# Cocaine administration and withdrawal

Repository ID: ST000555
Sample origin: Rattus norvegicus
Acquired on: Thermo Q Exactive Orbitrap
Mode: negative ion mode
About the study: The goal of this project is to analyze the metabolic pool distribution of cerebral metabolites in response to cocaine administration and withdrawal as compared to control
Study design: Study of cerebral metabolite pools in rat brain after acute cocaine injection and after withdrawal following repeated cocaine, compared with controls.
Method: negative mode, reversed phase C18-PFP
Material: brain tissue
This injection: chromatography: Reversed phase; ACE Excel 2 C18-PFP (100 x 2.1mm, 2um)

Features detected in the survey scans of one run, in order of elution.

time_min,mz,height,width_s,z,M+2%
3.83,457.2,5.0e4,2,1,16
3.83,657.4,7.5e3,4,-,-
3.83,917.5,7.4e3,3,1,-
3.83,610.7,6.0e3,2,-,-
3.84,887.7,3.1e4,2,-,-
3.84,532.4,2.0e4,2,-,-
3.84,439.2,8.4e3,4,-,-
3.85,888.3,4.5e4,2,1,-
3.85,793.6,7.2e3,3,-,-
3.85,558.5,6.6e3,2,-,-
3.85,988.3,2.5e4,2,1,14
3.85,698.3,2.1e4,2,1,-
3.85,281.2,1.7e4,2,1,-
3.85,601.4,1.2e4,2,-,-
3.85,249.1,6.3e3,3,-,-
3.85,861.1,6.1e3,3,-,-
3.86,987.4,1.7e4,2,-,-
3.86,744.7,8.7e3,6,-,-
3.86,927.4,7.6e3,4,1,-
3.86,494.2,7.4e3,2,1,-
3.87,364.2,2.1e4,2,1,-
3.87,998.9,1.7e4,2,1,-
3.88,762.5,2.9e4,3,1,-
3.88,609.8,2.5e4,2,1,-
3.88,749.0,2.2e4,2,1,-
3.88,570.4,1.1e4,2,1,-
3.88,599.2,7.5e3,3,-,-
3.88,860.4,7.0e3,3,-,-
3.89,650.5,3.1e4,2,1,-
3.89,346.2,1.5e4,2,1,-
3.89,363.2,9.2e3,3,-,-
3.89,993.3,7.4e3,3,1,-
3.89,477.4,3.3e4,2,1,-
3.89,499.2,7.3e3,2,1,-
3.89,813.1,6.3e3,2,1,-
3.90,795.7,3.9e4,3,-,-
3.90,636.4,1.2e4,1,-,-
3.90,430.4,1.1e4,2,1,-
3.90,493.3,8.1e3,2,-,-
3.91,250.5,1.0e4,2,-,-
3.92,885.1,1.4e4,2,-,-
3.92,279.3,1.3e4,2,1,-
3.92,938.8,8.7e3,2,1,-
3.92,350.2,7.0e3,2,-,-
3.92,885.7,6.2e3,4,-,-
3.93,863.7,1.6e4,3,1,-
3.93,592.6,7.0e3,3,-,-
3.93,373.3,6.9e3,2,-,-
3.93,898.0,6.2e3,3,-,-
3.94,647.7,3.9e4,2,-,-
3.94,692.4,1.8e4,2,1,-
3.94,586.1,1.3e4,2,-,-
3.94,639.5,8.9e3,4,-,-
3.94,781.9,8.6e3,3,-,-
3.94,228.4,7.8e3,1,-,-
3.94,810.2,7.7e3,3,-,-
3.94,809.4,7.5e3,4,-,-
3.94,897.2,6.7e3,3,-,-
3.94,852.9,1.0e4,4,-,-
3.94,483.3,8.7e3,3,1,-
3.94,436.3,5.9e3,3,-,-
3.95,679.9,4.2e4,3,1,-
3.95,907.0,2.7e4,3,1,-
3.95,852.5,1.1e4,3,-,-
3.95,858.1,6.4e3,2,-,-
3.95,992.8,6.2e3,4,-,-
3.96,544.1,1.7e4,3,-,-
3.96,629.5,1.4e4,3,-,-
3.96,636.9,7.7e3,2,-,-
3.96,849.4,7.6e3,3,-,-
3.97,980.8,4.0e4,3,1,10
3.97,731.0,2.7e4,2,-,-
3.97,975.0,2.5e4,3,1,-
3.97,834.3,1.5e4,3,1,-
3.97,265.1,1.5e4,2,-,-
3.97,669.6,1.1e4,3,-,-
3.97,787.2,1.0e4,4,-,-
3.97,731.7,8.7e3,3,-,-
3.97,838.0,8.0e3,3,1,-
3.97,411.2,7.2e3,3,-,-
3.98,670.5,1.6e4,3,-,-
3.99,242.2,1.5e4,2,-,-
3.99,274.2,1.1e4,2,1,-
4.00,444.3,1.9e4,2,1,-
4.00,228.9,6.5e3,11,-,-
4.01,862.8,2.2e4,2,-,-
4.01,896.9,1.1e4,2,-,-
4.01,647.0,1.1e4,3,-,-
4.01,298.2,9.7e3,2,1,-
4.02,791.3,9.9e3,4,-,-
4.02,978.5,8.0e3,4,1,-
4.03,930.5,3.0e4,3,1,-
4.03,458.3,8.2e3,4,-,-
4.03,225.1,6.3e3,6,-,-
4.04,766.4,2.7e4,2,1,-
4.04,697.8,2.0e4,2,-,-
4.04,883.6,5.1e4,3,1,18
4.05,794.6,1.8e4,3,-,-
4.05,442.3,1.8e4,2,-,-
4.05,780.9,1.5e4,3,-,-
4.05,805.7,9.5e3,2,1,-
4.05,757.7,7.0e3,2,-,-
4.06,940.5,1.2e4,2,1,-
4.06,297.4,6.1e3,2,-,-
4.07,332.1,2.3e4,2,1,-
4.07,776.8,1.3e4,3,1,18
4.07,939.9,6.9e3,3,-,-
4.07,469.3,5.9e3,7,1,-
4.07,845.4,1.9e4,3,-,-
4.07,733.7,1.5e4,3,-,-
4.08,827.6,1.6e4,2,1,-
4.08,253.0,9.0e3,3,-,-
4.09,155.2,1.6e4,3,-,-
4.09,410.3,1.3e4,2,1,-
4.09,754.3,7.3e3,2,1,26
4.09,290.2,6.3e3,2,-,-
4.09,271.2,1.5e4,2,1,-
4.09,413.4,6.3e3,2,-,-
4.10,614.8,1.0e4,3,-,-
4.10,705.9,8.6e3,3,-,-
4.10,552.1,7.6e3,2,1,-
4.10,571.2,6.0e3,4,-,-
4.11,531.3,3.1e4,3,1,15
4.11,984.4,1.2e4,2,1,-
4.11,321.2,1.1e4,2,1,22
4.12,532.3,9.8e3,4,1,-
4.12,525.3,7.2e3,3,-,-
4.12,592.9,6.7e3,3,-,-
4.12,700.3,6.4e3,1,-,-
4.13,444.3,6.1e4,2,1,-
4.13,838.9,1.3e4,3,1,-
4.13,930.4,8.1e3,3,1,-
4.13,884.8,6.8e3,2,1,-
4.13,783.2,5.9e3,2,1,-
4.13,274.1,3.2e4,2,1,-
4.13,870.4,1.4e4,4,-,-
4.13,141.1,1.4e4,2,-,-
4.13,628.9,1.0e4,4,-,-
4.13,819.3,1.0e4,3,-,-
4.13,879.7,9.0e3,3,-,-
4.13,544.3,8.7e3,2,-,-
4.13,771.1,7.9e3,2,-,-
4.13,767.4,7.8e3,2,-,-
4.14,594.4,2.6e4,2,1,-
4.14,906.4,2.2e4,3,1,7
4.14,869.8,1.5e4,3,-,-
4.14,296.6,1.1e4,2,-,-
4.14,679.7,1.1e4,2,-,-
4.14,819.6,1.0e4,3,-,-
4.14,442.4,9.7e3,3,-,-
4.14,701.2,7.8e3,3,-,-
4.15,197.1,8.4e3,2,-,-
4.15,294.1,7.9e3,2,-,-
4.16,410.3,4.1e4,2,1,-
4.16,768.5,1.3e4,2,-,-
4.16,949.8,8.8e3,4,-,-
4.17,466.3,1.2e4,2,-,-
4.19,589.3,9.2e3,2,1,-
4.19,314.2,9.1e3,2,-,-
4.19,528.6,8.2e3,4,-,-
4.19,484.3,6.9e3,3,-,-
4.20,791.1,7.8e3,3,-,-
4.20,792.0,6.7e3,2,1,-
4.20,528.3,6.6e3,5,-,-
4.20,437.3,8.8e3,2,-,-
4.21,471.3,3.6e4,3,1,13
4.21,493.4,9.3e3,3,1,-
4.21,257.3,7.5e3,2,-,-
4.22,446.3,4.7e4,2,1,-
4.22,385.0,2.2e4,2,1,18
4.22,468.4,8.7e3,2,1,-
4.23,307.2,7.5e3,2,-,-
4.23,350.3,6.0e3,2,-,-
4.24,872.0,1.9e4,3,1,15
4.24,297.2,7.0e3,2,-,-
4.24,436.4,6.5e3,4,-,-
4.24,414.3,4.7e4,3,1,-
4.24,206.8,6.9e3,3,-,-
4.25,224.1,1.2e4,2,-,-
4.25,720.5,6.0e3,2,-,-
4.26,602.9,3.4e4,2,1,-
4.26,804.0,3.1e4,3,-,-
4.27,804.7,4.1e4,2,-,-
4.27,413.3,1.1e4,3,-,-
4.27,279.2,7.0e3,2,-,-
4.28,357.1,1.7e4,3,1,-
4.28,281.2,2.2e4,2,1,-
4.28,357.4,1.4e4,3,1,-
4.28,986.8,6.8e3,1,-,-
4.28,253.1,6.0e3,3,-,-
4.29,431.2,1.4e4,2,1,-
4.31,549.4,4.1e4,2,1,12
4.31,274.3,8.7e3,2,-,-
4.31,571.5,8.0e3,3,1,-
4.31,669.3,7.4e3,1,1,-
4.32,347.2,1.1e4,3,1,-
4.32,471.4,1.1e4,2,-,-
4.33,299.2,7.4e3,2,-,-
4.33,404.3,7.0e3,2,-,-
4.33,509.3,6.4e3,2,-,-
